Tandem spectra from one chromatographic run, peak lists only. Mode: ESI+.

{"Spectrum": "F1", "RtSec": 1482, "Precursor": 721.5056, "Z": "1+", "peaks": [[397.3531, 9], [436.0034, 8], [445.3821, 7], [464.3192, 8], [485.7361, 7], [561.4144, 7], [574.6790, 10], [580.4048, 19], [593.2964, 17], [594.3746, 38], [606.3522, 14], [623.6644, 10], [633.5242, 8], [636.1192, 34], [637.0554, 32], [638.4673, 8], [639.2079, 12], [653.8962, 9], [660.8838, 13], [661.6918, 20], [663.1354, 40], [663.8678, 11], [675.8260, 14], [677.4481, 10], [694.8134, 7], [702.6346, 37], [703.6586, 100], [704.7468, 19]]}

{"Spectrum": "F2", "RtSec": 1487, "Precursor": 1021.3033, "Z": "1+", "peaks": [[377.6912, 14], [557.4380, 14], [654.5098, 13], [663.8537, 16], [821.9467, 15], [827.9681, 15], [863.1301, 20], [866.9141, 24], [879.0850, 26], [886.5743, 41], [904.5820, 13], [908.0883, 24], [934.5444, 39], [936.5760, 30], [937.4870, 85], [954.2003, 13], [960.1609, 18], [962.1658, 25], [962.8793, 32], [964.6673, 28], [966.2041, 20], [977.4718, 16], [978.6240, 29], [994.7755, 14], [1004.1262, 100], [1004.8845, 66], [1005.6725, 25], [1008.6801, 14]]}

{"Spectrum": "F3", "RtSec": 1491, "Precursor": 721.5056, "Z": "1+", "peaks": [[113.0547, 71], [128.9525, 100], [184.9439, 68], [222.7646, 70], [238.0293, 67], [260.3099, 57], [260.3288, 59], [268.0370, 72], [270.2014, 78], [308.1349, 65], [352.2171, 67], [397.8974, 67], [402.2141, 63], [440.3919, 70], [515.4464, 60], [565.9758, 62]]}

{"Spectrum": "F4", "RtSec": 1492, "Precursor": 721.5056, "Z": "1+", "peaks": [[267.2946, 8], [397.3490, 13], [445.0809, 9], [482.4256, 10], [497.3009, 9], [557.3623, 10], [561.4817, 8], [574.6586, 15], [577.6053, 45], [579.8840, 10], [589.1529, 12], [594.5131, 19], [595.4022, 16], [603.4350, 13], [623.7216, 29], [633.9046, 10], [634.7098, 9], [636.2957, 73], [637.0961, 23], [639.4907, 28], [661.6223, 55], [662.4559, 14], [663.5613, 99], [676.7692, 13], [685.6578, 11], [702.6190, 67], [703.5795, 100], [704.6035, 38]]}

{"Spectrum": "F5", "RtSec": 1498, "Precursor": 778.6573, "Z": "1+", "peaks": [[592.5868, 1], [693.7823, 1], [713.7034, 1], [720.8098, 2], [731.6738, 6], [743.5651, 100], [744.2287, 2], [760.5923, 13], [761.5923, 37], [762.8433, 3], [763.8374, 2]]}

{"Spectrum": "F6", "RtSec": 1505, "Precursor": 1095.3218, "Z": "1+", "peaks": [[375.3513, 17], [785.9543, 10], [797.9061, 26], [802.4971, 24], [868.2437, 18], [869.0828, 16], [925.5217, 17], [957.6823, 24], [975.9254, 12], [981.9741, 8], [984.7463, 20], [995.1599, 21], [1011.3237, 82], [1011.9919, 31], [1020.8651, 15], [1022.1829, 24], [1024.0735, 22], [1028.1858, 15], [1045.8387, 7], [1052.9164, 11], [1061.1053, 12], [1062.4963, 15], [1064.0027, 13], [1069.6117, 30], [1075.8475, 38], [1076.7948, 41], [1078.1292, 100], [1078.9587, 46]]}

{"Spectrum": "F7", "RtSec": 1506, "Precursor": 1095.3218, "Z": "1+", "peaks": [[673.5761, 12], [712.7270, 9], [722.4441, 19], [745.6523, 12], [799.9697, 11], [822.8290, 12], [843.8195, 14], [865.1916, 11], [865.8843, 13], [908.9443, 16], [924.2067, 17], [975.4980, 10], [976.8199, 15], [977.4672, 9], [990.9699, 29], [997.4728, 20], [1007.1656, 21], [1008.9722, 16], [1010.6740, 100], [1013.5244, 17], [1022.9287, 19], [1024.0594, 10], [1034.5537, 23], [1037.6273, 38], [1051.3417, 15], [1059.1449, 19], [1074.8868, 39], [1076.8783, 52]]}

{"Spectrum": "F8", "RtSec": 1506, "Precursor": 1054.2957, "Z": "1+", "peaks": [[147.0657, 11], [149.0447, 84], [167.0556, 14], [207.0331, 14], [221.0843, 97], [222.0851, 19], [225.0427, 80], [226.0408, 10], [239.0952, 37], [240.0965, 9], [266.9994, 20], [281.0508, 88], [282.0522, 20], [285.0093, 46], [286.0100, 11], [299.0613, 76], [300.0623, 28], [341.0181, 57], [342.0182, 27], [344.9765, 23], [355.0696, 100], [356.0703, 46], [359.0284, 45], [360.0291, 24], [400.9864, 11], [401.9778, 9], [415.0378, 27], [416.0400, 18]]}

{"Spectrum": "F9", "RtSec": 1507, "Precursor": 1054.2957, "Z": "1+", "peaks": [[147.0656, 9], [149.0449, 60], [167.0555, 10], [207.0317, 9], [209.0098, 3], [221.0844, 72], [223.0660, 2], [225.0428, 52], [239.0949, 28], [266.9991, 14], [281.0510, 70], [285.0095, 41], [286.3401, 2], [295.1034, 4], [299.0613, 61], [324.9853, 4], [326.9659, 6], [341.0181, 44], [344.9779, 16], [355.0698, 100], [359.0284, 48], [400.9848, 17], [415.0365, 31], [418.9958, 5], [429.0886, 12], [475.0012, 5], [671.1144, 2], [726.8326, 2]]}

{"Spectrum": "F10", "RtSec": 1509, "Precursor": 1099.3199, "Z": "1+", "peaks": [[680.9849, 14], [787.7030, 15], [807.5455, 19], [827.0254, 23], [893.6143, 16], [909.3047, 19], [978.9762, 34], [1001.2163, 13], [1011.9689, 17], [1012.8167, 22], [1014.2191, 51], [1017.0547, 37], [1017.8526, 21], [1021.5549, 37], [1035.2257, 19], [1036.1349, 17], [1038.2312, 23], [1039.2930, 96], [1041.1602, 21], [1042.0826, 32], [1046.1182, 26], [1055.6443, 31], [1063.3989, 27], [1064.9551, 18], [1077.0304, 20], [1080.6497, 100], [1081.2974, 93], [1082.0148, 47]]}

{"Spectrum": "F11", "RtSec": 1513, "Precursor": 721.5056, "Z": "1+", "peaks": [[371.3427, 7], [397.2885, 42], [409.4300, 6], [451.4106, 9], [454.4188, 11], [455.4650, 7], [551.6359, 6], [575.4822, 6], [577.7592, 5], [595.4277, 7], [605.2315, 8], [623.6577, 9], [633.9869, 6], [636.3434, 53], [637.3116, 5], [639.0076, 8], [654.3391, 6], [661.6440, 17], [662.6843, 9], [663.5820, 30], [675.5005, 6], [676.7734, 5], [678.2642, 6], [684.5353, 5], [685.7157, 11], [702.6965, 61], [703.6906, 100], [704.7488, 14]]}

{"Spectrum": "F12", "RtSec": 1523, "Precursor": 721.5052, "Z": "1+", "peaks": [[136.8403, 4], [139.1315, 4], [200.8343, 4], [357.1483, 6], [397.2742, 100], [414.4367, 5], [417.0108, 5], [430.1207, 5], [485.4899, 4], [490.2781, 4], [591.5552, 5], [653.5991, 4], [659.9716, 5]]}

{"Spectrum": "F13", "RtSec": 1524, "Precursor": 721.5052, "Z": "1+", "peaks": [[308.3083, 4], [347.2906, 3], [397.2347, 100], [408.3355, 3], [478.2494, 5], [533.6349, 4], [563.4653, 4], [577.6109, 3], [578.9319, 2], [589.4042, 3], [594.4190, 3], [595.3851, 7], [632.0424, 3], [634.6437, 3], [636.3086, 12], [639.0079, 6], [639.9455, 3], [653.7563, 3], [660.3602, 3], [661.4603, 14], [662.9700, 8], [663.6644, 8], [677.6168, 5], [685.1136, 3], [702.6447, 22], [703.7049, 43], [704.6858, 4], [712.5455, 3]]}

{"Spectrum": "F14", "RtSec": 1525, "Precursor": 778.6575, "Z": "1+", "peaks": [[100.1148, 9], [103.1322, 8], [121.0996, 9], [133.0948, 8], [176.8953, 8], [221.0477, 37], [227.0228, 17], [227.8692, 8], [237.0432, 100], [239.0584, 57], [243.0169, 17], [253.0369, 50], [255.0532, 32], [257.2089, 8], [271.0487, 30], [346.1393, 9], [357.1371, 10], [361.3206, 9], [451.3391, 9], [462.0276, 9], [491.3433, 10], [536.9591, 8], [551.9031, 10], [674.4266, 8], [726.2877, 9]]}

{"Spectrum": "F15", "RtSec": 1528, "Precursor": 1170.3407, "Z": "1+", "peaks": [[629.6285, 17], [643.4841, 35], [660.3214, 24], [677.8959, 9], [757.3279, 11], [886.6650, 43], [911.7606, 24], [919.7760, 30], [943.2588, 16], [962.4440, 11], [1001.9347, 40], [1088.9811, 12], [1111.0137, 58], [1112.8578, 27], [1114.5328, 100], [1125.9570, 16], [1152.9425, 61], [1153.7363, 17], [1154.5969, 31], [1160.9391, 11]]}

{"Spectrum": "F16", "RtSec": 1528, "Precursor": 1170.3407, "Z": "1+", "peaks": [[505.3273, 25], [661.9803, 22], [731.6409, 53], [821.7263, 34], [835.7809, 9], [876.4761, 19], [891.6334, 43], [913.8076, 84], [976.7234, 30], [995.1282, 39], [1032.1512, 25], [1062.0638, 26], [1085.3002, 31], [1103.9868, 26], [1110.9634, 33], [1133.9440, 32], [1134.7375, 44], [1152.1880, 100]]}

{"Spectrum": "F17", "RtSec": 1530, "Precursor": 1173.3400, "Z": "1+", "peaks": [[484.2237, 32], [668.1518, 6], [735.2086, 12], [816.9174, 11], [888.7353, 16], [893.0112, 12], [921.6906, 7], [939.0081, 11], [939.8731, 16], [945.7892, 6], [966.9272, 19], [989.2515, 6], [1003.9534, 10], [1008.7969, 19], [1019.9361, 10], [1028.7671, 22], [1051.0378, 8], [1067.4661, 11], [1074.8507, 6], [1076.1729, 5], [1090.8236, 12], [1091.7588, 15], [1100.2462, 7], [1112.8839, 7], [1115.5107, 23], [1125.2666, 8], [1133.0909, 19], [1155.2858, 100]]}

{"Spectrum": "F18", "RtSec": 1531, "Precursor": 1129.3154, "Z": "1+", "peaks": [[147.0654, 14], [149.0449, 83], [167.0547, 15], [207.0329, 17], [209.0132, 10], [221.0847, 100], [222.0844, 18], [225.0430, 78], [226.0438, 18], [239.0948, 36], [266.9997, 13], [281.0505, 71], [282.0524, 21], [285.0095, 44], [286.0079, 14], [299.0615, 95], [300.0629, 19], [341.0178, 58], [342.0188, 33], [344.9761, 13], [355.0705, 78], [356.0706, 42], [359.0281, 70], [360.0300, 36], [400.9850, 16], [415.0344, 27], [416.0392, 22], [429.0906, 15]]}

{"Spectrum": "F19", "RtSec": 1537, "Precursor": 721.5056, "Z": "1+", "peaks": [[372.1428, 6], [397.2600, 100], [480.5499, 6], [548.5566, 7], [552.1252, 8], [577.5014, 7], [589.3704, 7], [591.8189, 8], [594.4996, 15], [595.4061, 35], [603.3014, 7], [606.3386, 6], [623.6128, 8], [636.4020, 40], [637.3201, 16], [639.3876, 8], [653.5325, 6], [661.6805, 34], [663.5439, 47], [664.2692, 14], [677.5690, 9], [685.1776, 8], [685.9754, 11], [691.6202, 7], [702.8260, 34], [703.7804, 71], [704.7052, 30], [705.5216, 11]]}

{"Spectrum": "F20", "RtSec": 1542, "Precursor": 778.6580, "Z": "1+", "peaks": [[111.1258, 9], [125.9750, 9], [128.9541, 11], [209.0129, 14], [218.9695, 10], [221.0474, 36], [225.0069, 10], [227.0222, 20], [237.0432, 100], [239.0586, 99], [243.0172, 20], [253.0379, 88], [255.0534, 36], [271.0487, 46], [290.3242, 12], [307.7565, 11], [348.1431, 8], [373.3717, 10], [507.4385, 21], [693.5098, 12], [721.3387, 9], [760.5594, 13]]}

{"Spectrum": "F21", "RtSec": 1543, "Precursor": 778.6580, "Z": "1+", "peaks": [[507.3821, 2], [693.7061, 1], [720.5901, 1], [731.5428, 7], [743.5652, 100], [760.7646, 14], [761.6101, 33], [762.7294, 4], [763.8040, 2], [778.6505, 8]]}

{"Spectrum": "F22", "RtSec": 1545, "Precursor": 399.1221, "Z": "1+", "peaks": [[111.1353, 2], [129.0220, 4], [181.1246, 2], [185.1375, 2], [199.1787, 16], [209.1203, 2], [211.2546, 2], [213.1154, 15], [255.2542, 17], [267.2985, 2], [269.1598, 2], [271.2057, 2], [283.3079, 4], [284.2406, 2], [296.3675, 13], [299.2492, 100], [301.2987, 2], [311.3141, 6], [313.2913, 2], [317.2740, 2], [325.2201, 2], [339.0706, 10], [340.1932, 2], [341.3257, 8], [363.3103, 2], [380.3060, 3], [381.3038, 16], [382.3243, 4]]}

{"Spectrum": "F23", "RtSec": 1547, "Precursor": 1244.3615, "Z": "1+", "peaks": [[779.4780, 10], [862.7380, 10], [939.4926, 26], [942.1634, 23], [965.5467, 8], [1064.1411, 19], [1102.7445, 7], [1113.8882, 5], [1142.9591, 9], [1145.2861, 10], [1160.6992, 22], [1163.1561, 9], [1167.7290, 7], [1168.5471, 11], [1177.6908, 16], [1184.3308, 23], [1185.1300, 9], [1187.2615, 9], [1198.7537, 4], [1201.1469, 5], [1202.0963, 14], [1202.9563, 5], [1206.4745, 10], [1208.7061, 6], [1209.5758, 26], [1212.8035, 25], [1227.1140, 100], [1227.8876, 14]]}

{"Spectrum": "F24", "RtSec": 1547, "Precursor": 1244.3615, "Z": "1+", "peaks": [[798.8009, 8], [888.9781, 4], [1016.4384, 10], [1043.6622, 6], [1074.1821, 4], [1087.2151, 4], [1101.9750, 6], [1104.0295, 6], [1112.0728, 5], [1113.0551, 5], [1123.8561, 13], [1126.2230, 8], [1128.7960, 5], [1160.2886, 6], [1168.4108, 4], [1176.8182, 6], [1183.9330, 12], [1185.0308, 9], [1186.0297, 7], [1186.9612, 9], [1196.0558, 11], [1198.4199, 4], [1204.2217, 4], [1214.5648, 3], [1223.4163, 6], [1226.0514, 100], [1226.9731, 41], [1228.7485, 5]]}

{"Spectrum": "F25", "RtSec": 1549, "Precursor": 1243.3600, "peaks": [[282.2640, 8], [842.9760, 3], [873.3745, 6], [909.0262, 7], [950.9974, 3], [959.7612, 4], [962.0311, 4], [988.7672, 8], [995.2191, 4], [1016.0510, 3], [1039.0447, 5], [1058.2319, 3], [1068.8153, 4], [1086.8586, 4], [1090.1840, 5], [1102.6851, 9], [1111.0941, 5], [1117.6431, 6], [1122.2346, 3], [1141.1450, 4], [1153.6006, 9], [1156.2169, 8], [1158.5632, 21], [1159.2305, 9], [1185.7719, 6], [1208.3584, 7], [1225.2755, 100], [1226.1687, 42]]}

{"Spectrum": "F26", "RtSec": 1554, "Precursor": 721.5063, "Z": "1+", "peaks": [[347.3148, 6], [397.3018, 49], [442.2457, 7], [464.0363, 7], [465.4323, 8], [469.2531, 20], [574.5192, 5], [575.5021, 6], [576.5078, 6], [581.0174, 11], [595.3649, 100], [596.4821, 9], [605.3149, 10], [606.4307, 9], [634.5388, 6], [636.3395, 22], [639.1753, 14], [647.6339, 7], [653.0729, 8], [661.4919, 20], [663.6108, 24], [665.6974, 7], [679.9792, 5], [685.9968, 15], [691.3557, 6], [702.7941, 41], [703.8315, 51], [704.7386, 8]]}

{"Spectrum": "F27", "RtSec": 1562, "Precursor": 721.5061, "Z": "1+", "peaks": [[375.3665, 4], [381.2781, 3], [397.3032, 23], [464.4839, 7], [469.2878, 24], [501.3516, 3], [547.6029, 4], [578.2494, 3], [581.4993, 3], [595.3464, 100], [596.5604, 8], [601.7214, 4], [623.7435, 5], [633.5858, 7], [635.8651, 6], [636.5034, 11], [637.3243, 9], [639.0835, 3], [639.8123, 5], [652.7037, 3], [660.7632, 6], [661.5816, 6], [662.9626, 8], [663.6665, 6], [685.4535, 3], [702.9456, 33], [703.7547, 37], [704.7837, 13]]}

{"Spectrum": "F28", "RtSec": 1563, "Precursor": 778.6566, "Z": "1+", "peaks": [[507.3857, 5], [521.4111, 3], [535.4087, 2], [693.3289, 2], [718.3658, 1], [720.4534, 1], [731.5173, 7], [743.5507, 100], [760.7747, 14], [761.6086, 34], [762.6744, 2], [763.4148, 2], [764.5330, 1]]}

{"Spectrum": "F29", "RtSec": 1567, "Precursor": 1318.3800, "peaks": [[655.5233, 23], [782.8824, 22], [939.7874, 42], [956.7319, 25], [1106.6931, 30], [1170.5027, 27], [1186.1407, 22], [1202.9344, 45], [1207.9546, 27], [1217.1628, 15], [1220.9952, 18], [1231.9950, 16], [1233.1829, 49], [1233.8910, 47], [1235.8431, 45], [1240.0947, 19], [1244.3923, 33], [1248.2958, 27], [1250.7156, 16], [1258.2589, 22], [1259.7616, 53], [1261.4232, 34], [1264.5419, 49], [1274.2369, 26], [1285.8529, 44], [1294.3175, 25], [1300.0922, 61], [1301.2783, 100]]}

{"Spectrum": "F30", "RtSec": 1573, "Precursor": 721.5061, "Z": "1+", "peaks": [[397.3483, 23], [463.3557, 5], [465.4631, 6], [469.3364, 13], [493.4214, 4], [576.3397, 4], [578.4686, 5], [595.2906, 100], [596.4089, 11], [615.5638, 4], [623.8597, 4], [632.9897, 7], [636.4608, 30], [637.2106, 7], [639.1550, 8], [653.0273, 4], [660.9517, 8], [661.7119, 7], [662.9830, 12], [663.7202, 10], [667.9558, 4], [684.9906, 5], [685.9478, 6], [686.9318, 4], [702.7532, 24], [703.6978, 24], [704.6794, 8], [715.1816, 4]]}

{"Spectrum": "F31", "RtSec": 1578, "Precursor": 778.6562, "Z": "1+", "peaks": [[479.4413, 3], [481.4837, 1], [493.5101, 3], [507.3942, 27], [509.5085, 1], [519.4876, 4], [521.4469, 6], [533.5278, 2], [535.4478, 11], [547.4182, 4], [561.4984, 2], [646.7248, 1], [693.3756, 1], [731.5766, 8], [743.5567, 100], [760.5814, 12], [761.5781, 38], [762.5778, 3], [763.3402, 1], [764.1327, 1]]}

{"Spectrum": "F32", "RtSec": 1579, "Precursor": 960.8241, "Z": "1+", "peaks": [[200.9695, 14], [226.9856, 25], [229.0015, 18], [237.0062, 16], [239.0222, 31], [241.0016, 13], [243.0172, 23], [244.9964, 15], [255.0169, 43], [257.0325, 17], [259.0121, 16], [273.0273, 18], [419.2095, 14], [421.2248, 26], [437.2211, 18], [439.2361, 100], [477.2868, 13], [479.2669, 13], [491.3029, 32], [505.3206, 17], [507.2983, 18], [655.4966, 17], [671.4899, 14], [673.5062, 36], [689.4977, 13], [691.5178, 76], [925.7921, 17], [943.7922, 15]]}

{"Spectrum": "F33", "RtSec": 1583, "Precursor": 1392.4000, "peaks": [[590.7014, 17], [770.7969, 15], [868.9255, 23], [991.8450, 18], [1100.8818, 15], [1152.5188, 16], [1186.3412, 15], [1243.2288, 15], [1252.9495, 20], [1260.9646, 51], [1289.6608, 15], [1290.5956, 23], [1305.5126, 14], [1306.7649, 18], [1307.9304, 56], [1310.5614, 27], [1330.5243, 32], [1332.4244, 43], [1334.2877, 48], [1334.9015, 35], [1350.6472, 32], [1355.4530, 18], [1356.2754, 33], [1357.2777, 35], [1358.2440, 19], [1372.3815, 18], [1373.9828, 93], [1375.1074, 100]]}

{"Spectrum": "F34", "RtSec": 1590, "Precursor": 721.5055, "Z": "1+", "peaks": [[359.0150, 9], [397.2924, 41], [464.5545, 10], [469.1864, 11], [533.3247, 10], [554.3260, 12], [575.3628, 18], [595.2539, 100], [596.4819, 12], [601.9914, 9], [606.4258, 11], [623.6721, 9], [636.3702, 41], [637.0579, 11], [639.0630, 18], [640.1476, 13], [653.2997, 13], [658.5199, 10], [660.7134, 10], [661.6606, 28], [662.6607, 16], [663.5252, 57], [664.3275, 11], [678.7132, 15], [685.5316, 10], [702.7375, 53], [703.6883, 77], [704.7438, 11]]}

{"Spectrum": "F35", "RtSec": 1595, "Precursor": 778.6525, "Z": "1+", "peaks": [[479.3587, 2], [481.4034, 3], [493.4564, 3], [505.4504, 1], [507.4028, 23], [519.4522, 3], [521.4159, 9], [533.3998, 4], [535.4490, 11], [547.5010, 1], [549.4893, 2], [646.6066, 1], [693.3494, 2], [731.4868, 8], [743.5457, 100], [760.7736, 14], [761.5676, 35], [762.3900, 4], [763.2493, 2]]}

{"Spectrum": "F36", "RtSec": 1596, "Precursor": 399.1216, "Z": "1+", "peaks": [[129.1299, 3], [180.9175, 2], [195.1013, 2], [199.0823, 19], [213.0677, 17], [214.0734, 2], [235.2365, 1], [244.1855, 2], [255.1835, 12], [267.0967, 5], [269.2697, 2], [273.2574, 2], [279.1861, 1], [282.9964, 2], [299.2403, 100], [301.3378, 2], [311.2216, 3], [313.9937, 4], [317.0835, 3], [325.1527, 6], [339.2803, 8], [340.2670, 3], [341.2420, 8], [353.2422, 6], [355.2647, 2], [357.3777, 3], [363.2860, 4], [381.3258, 19]]}

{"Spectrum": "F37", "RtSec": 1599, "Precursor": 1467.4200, "peaks": [[794.7140, 59], [1204.2349, 71], [1367.3751, 21], [1382.7660, 34], [1392.8801, 29], [1407.2426, 67], [1409.5349, 35], [1448.9695, 100]]}

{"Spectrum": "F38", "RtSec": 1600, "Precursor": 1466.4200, "peaks": [[1102.7186, 46], [1162.4314, 9], [1214.2065, 18], [1286.7871, 14], [1345.4191, 8], [1355.7250, 4], [1381.2644, 9], [1406.2588, 29], [1410.1666, 3], [1410.9635, 6], [1413.0192, 16], [1414.0657, 8], [1420.8361, 24], [1426.1993, 15], [1430.8547, 10], [1435.1893, 6], [1449.0211, 100]]}

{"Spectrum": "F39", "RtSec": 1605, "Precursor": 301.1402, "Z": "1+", "peaks": [[121.1377, 3], [135.1662, 6], [149.1328, 23], [153.1005, 7], [169.1062, 11], [171.1207, 32], [173.1240, 8], [182.1775, 10], [183.0938, 8], [189.8335, 9], [213.1029, 21], [219.0648, 30], [226.7377, 35], [240.2368, 95], [242.1189, 24], [243.2564, 24], [244.1906, 11], [245.2014, 12], [255.2690, 28], [257.2620, 15], [260.1712, 13], [265.3097, 14], [271.1855, 16], [272.2691, 16], [283.2507, 100]]}

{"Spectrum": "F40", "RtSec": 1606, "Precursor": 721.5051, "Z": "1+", "peaks": [[311.3673, 11], [493.3748, 11], [505.6182, 14], [509.4828, 10], [533.3242, 9], [539.1365, 10], [575.6083, 17], [591.5056, 20], [595.3344, 52], [606.4099, 9], [623.8436, 13], [633.5657, 12], [635.4876, 21], [636.3815, 38], [637.2087, 14], [639.2397, 28], [639.9819, 16], [646.9352, 15], [661.6517, 42], [663.2758, 86], [664.2823, 16], [678.7479, 9], [685.6989, 11], [694.6260, 13], [702.7925, 68], [703.6791, 100], [704.6782, 29], [714.1204, 18]]}

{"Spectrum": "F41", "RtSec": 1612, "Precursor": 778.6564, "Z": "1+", "peaks": [[507.3522, 8], [519.4680, 1], [521.4112, 4], [535.4666, 4], [646.5670, 1], [731.5443, 5], [742.2028, 1], [743.5710, 100], [760.8142, 15], [761.6017, 34], [762.6068, 3], [763.5493, 3]]}

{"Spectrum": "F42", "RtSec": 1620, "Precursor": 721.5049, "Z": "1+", "peaks": [[338.9178, 16], [342.2818, 12], [343.2570, 24], [397.2946, 75], [437.4128, 15], [465.2023, 16], [469.2526, 13], [557.2531, 15], [577.2446, 12], [594.4475, 19], [595.4011, 35], [606.4429, 13], [613.0665, 16], [632.5644, 16], [634.5822, 29], [635.8682, 30], [636.8513, 51], [638.6430, 25], [639.4733, 29], [646.6182, 11], [650.0070, 15], [660.7374, 12], [661.4558, 86], [663.5095, 61], [664.4677, 13], [702.6554, 80], [703.5657, 100], [704.6226, 25]]}

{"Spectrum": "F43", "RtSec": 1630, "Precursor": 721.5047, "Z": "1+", "peaks": [[313.2634, 15], [397.2976, 14], [401.1883, 10], [422.5178, 12], [442.4380, 9], [463.4054, 11], [469.3588, 13], [478.4069, 9], [519.2040, 17], [521.1808, 10], [533.2557, 14], [571.0143, 9], [576.9171, 17], [594.4837, 18], [595.4323, 60], [607.9358, 12], [631.9899, 9], [633.9961, 10], [636.2497, 80], [637.1611, 24], [639.2737, 21], [640.1002, 20], [661.5239, 31], [663.5181, 59], [678.7808, 10], [702.7267, 69], [703.6732, 100], [704.7029, 20]]}

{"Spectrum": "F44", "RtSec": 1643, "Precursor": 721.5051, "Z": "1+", "peaks": [[335.2906, 11], [397.4120, 46], [464.5211, 14], [491.7632, 21], [521.5518, 17], [534.3478, 11], [543.5069, 15], [557.1430, 10], [562.4132, 11], [591.6486, 10], [595.4949, 45], [603.5665, 14], [608.4644, 13], [609.5365, 11], [635.6118, 17], [636.4287, 22], [637.2314, 22], [643.7863, 13], [660.1053, 21], [661.4651, 34], [662.7671, 27], [663.5472, 59], [675.8252, 11], [677.8016, 10], [702.7625, 21], [703.7589, 100], [704.6727, 30], [712.8026, 15]]}

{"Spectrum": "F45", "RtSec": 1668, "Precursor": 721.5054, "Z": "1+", "peaks": [[327.1080, 16], [337.3516, 18], [371.3053, 21], [387.1326, 15], [397.3756, 26], [443.2183, 27], [464.4702, 14], [465.3944, 14], [479.3839, 14], [579.5613, 20], [584.6408, 15], [589.3758, 16], [595.4205, 100], [605.5865, 28], [636.4218, 95], [637.2096, 38], [639.0818, 27], [640.2304, 21], [647.5048, 20], [648.7916, 14], [661.5340, 44], [663.0565, 53], [663.7540, 63], [679.1972, 19], [685.7278, 15], [702.8715, 91], [703.8180, 95], [704.7023, 16]]}

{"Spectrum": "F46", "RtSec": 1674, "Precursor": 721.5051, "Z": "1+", "peaks": [[387.4495, 16], [397.3519, 22], [533.5057, 31], [569.3737, 17], [574.6483, 13], [579.6332, 18], [595.3344, 100], [596.4045, 22], [603.3538, 19], [605.3124, 13], [634.6996, 15], [635.6056, 15], [636.3536, 62], [637.2476, 21], [638.7628, 18], [639.6362, 13], [647.5922, 13], [661.5297, 37], [662.2598, 17], [663.2053, 23], [663.8240, 28], [677.2841, 14], [678.4174, 11], [685.4761, 13], [692.0562, 14], [702.8470, 48], [703.7390, 81], [704.4606, 21]]}

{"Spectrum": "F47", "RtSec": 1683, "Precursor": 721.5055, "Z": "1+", "peaks": [[397.3250, 22], [433.1948, 17], [469.2483, 14], [533.3606, 20], [537.6890, 16], [574.2993, 14], [575.6380, 24], [577.2358, 15], [587.7465, 15], [595.3965, 77], [603.6160, 18], [605.4584, 15], [636.3804, 34], [637.1237, 28], [639.3826, 29], [640.3132, 15], [645.6005, 24], [647.4573, 17], [660.6148, 19], [661.4495, 53], [663.3082, 79], [664.3151, 24], [668.7092, 16], [685.7068, 23], [686.7922, 17], [702.6990, 94], [703.6934, 100], [704.8364, 23]]}

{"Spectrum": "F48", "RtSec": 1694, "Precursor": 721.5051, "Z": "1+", "peaks": [[210.2457, 16], [387.3192, 18], [397.3006, 43], [469.3309, 23], [556.9279, 17], [574.7692, 23], [581.2422, 17], [582.7630, 16], [589.8112, 16], [595.4651, 98], [605.3858, 29], [633.5022, 26], [636.5593, 33], [637.4365, 28], [639.1438, 31], [647.4536, 25], [653.9948, 16], [660.9410, 19], [661.7842, 26], [663.5017, 96], [674.8398, 30], [677.3565, 23], [679.5256, 30], [685.8132, 29], [686.6453, 15], [702.7264, 94], [703.6818, 100], [704.4922, 69]]}

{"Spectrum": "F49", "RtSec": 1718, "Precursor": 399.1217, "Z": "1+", "peaks": [[195.2335, 3], [199.2203, 20], [213.1703, 14], [214.0363, 3], [225.1620, 3], [251.1209, 4], [255.3081, 13], [259.1980, 3], [267.1436, 6], [269.1389, 3], [273.3227, 3], [284.1942, 3], [285.3018, 3], [296.3340, 16], [299.2404, 100], [299.8883, 3], [301.0733, 5], [311.3130, 6], [313.3033, 2], [317.0439, 6], [325.2599, 4], [331.2432, 2], [339.3583, 9], [341.3159, 9], [353.4276, 7], [363.2691, 3], [380.2723, 7], [381.3706, 29]]}

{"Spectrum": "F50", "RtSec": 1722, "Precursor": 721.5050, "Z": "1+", "peaks": [[333.1864, 13], [397.3412, 25], [411.0265, 11], [493.3610, 16], [571.3509, 13], [575.7142, 14], [579.0815, 20], [594.9459, 14], [605.9879, 33], [609.3088, 12], [615.3325, 12], [617.2723, 12], [623.2704, 15], [632.5873, 18], [635.6822, 23], [636.3843, 69], [638.5836, 23], [639.5726, 27], [642.6282, 12], [647.4008, 12], [653.1628, 35], [654.1374, 12], [661.4055, 58], [663.5822, 100], [675.1699, 15], [702.7773, 38], [703.6465, 92], [704.4811, 21]]}

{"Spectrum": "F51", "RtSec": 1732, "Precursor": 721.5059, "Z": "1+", "peaks": [[397.2700, 23], [497.2365, 12], [504.3430, 14], [547.3619, 12], [549.3856, 10], [550.7439, 18], [571.1984, 12], [595.4687, 11], [615.2916, 14], [618.4450, 10], [623.5175, 13], [625.3836, 10], [635.2947, 10], [636.3250, 45], [637.2062, 16], [639.2887, 25], [640.2740, 23], [643.5071, 14], [653.3070, 18], [654.2795, 10], [661.3317, 52], [663.3934, 100], [664.4626, 27], [679.4669, 11], [685.7503, 20], [702.7814, 43], [703.5987, 73], [704.5677, 27]]}

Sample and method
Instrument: LTQ Velos ETD
Study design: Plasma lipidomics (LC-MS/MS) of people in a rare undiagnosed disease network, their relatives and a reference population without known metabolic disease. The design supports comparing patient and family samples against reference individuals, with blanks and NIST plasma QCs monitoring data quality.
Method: LC-MS/MS lipidomics positive mode
Run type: blank
Data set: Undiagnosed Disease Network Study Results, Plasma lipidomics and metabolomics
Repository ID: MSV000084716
